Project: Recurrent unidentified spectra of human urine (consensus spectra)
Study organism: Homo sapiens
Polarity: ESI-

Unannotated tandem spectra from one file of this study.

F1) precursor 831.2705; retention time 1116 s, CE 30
<pre>
113.0234; 8
231.0996; 9
257.0789; 100
411.2019; 4
433.1112; 17
</pre>

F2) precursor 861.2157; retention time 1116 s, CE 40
<pre>
265.0759; 19
289.0761; 43
291.0554; 43
301.0760; 24
319.0865; 13
321.1023; 34
333.0659; 100
343.0867; 20
345.0659; 40
347.0452; 21
361.0608; 14
437.1650; 26
439.1806; 37
509.1497; 22
</pre>

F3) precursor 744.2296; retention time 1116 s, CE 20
<pre>
113.0223; 2
175.0227; 2
345.1540; 7
346.1578; 1
397.0779; 1
397.1490; 1
399.0734; 20
399.1247; 1
458.0871; 2
574.0978; 13
575.1005; 2
744.2289; 100
</pre>

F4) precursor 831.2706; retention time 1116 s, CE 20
<pre>
113.0233; 4
175.0238; 4
257.0788; 46
433.1111; 100
434.1141; 4
</pre>

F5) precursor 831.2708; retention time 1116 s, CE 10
<pre>
397.1503; 3
433.1113; 100
434.1145; 4
</pre>

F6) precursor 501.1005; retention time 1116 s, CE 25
<pre>
113.0243; 8
175.0248; 3
257.0797; 100
264.9208; 3
433.1118; 42
</pre>

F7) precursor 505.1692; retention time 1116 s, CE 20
<pre>
137.0231; 76
138.0265; 4
345.1547; 80
346.1582; 10
505.1686; 100
</pre>

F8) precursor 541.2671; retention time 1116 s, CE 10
<pre>
193.0352; 1
541.2658; 100
</pre>

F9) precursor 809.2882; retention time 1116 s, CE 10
<pre>
175.0242; 8
397.1501; 14
411.1293; 100
412.1324; 7
</pre>

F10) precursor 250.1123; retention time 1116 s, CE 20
<pre>
136.8942; 1
192.1111; 1
235.0979; 3
250.1120; 100
</pre>

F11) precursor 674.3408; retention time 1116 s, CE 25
<pre>
113.0224; 5
464.2644; 5
570.3172; 33
571.3215; 6
587.3440; 100
588.3475; 21
613.3232; 20
630.3499; 56
631.3523; 14
</pre>

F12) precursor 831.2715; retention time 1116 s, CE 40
<pre>
113.0244; 4
231.1004; 63
257.0798; 100
</pre>
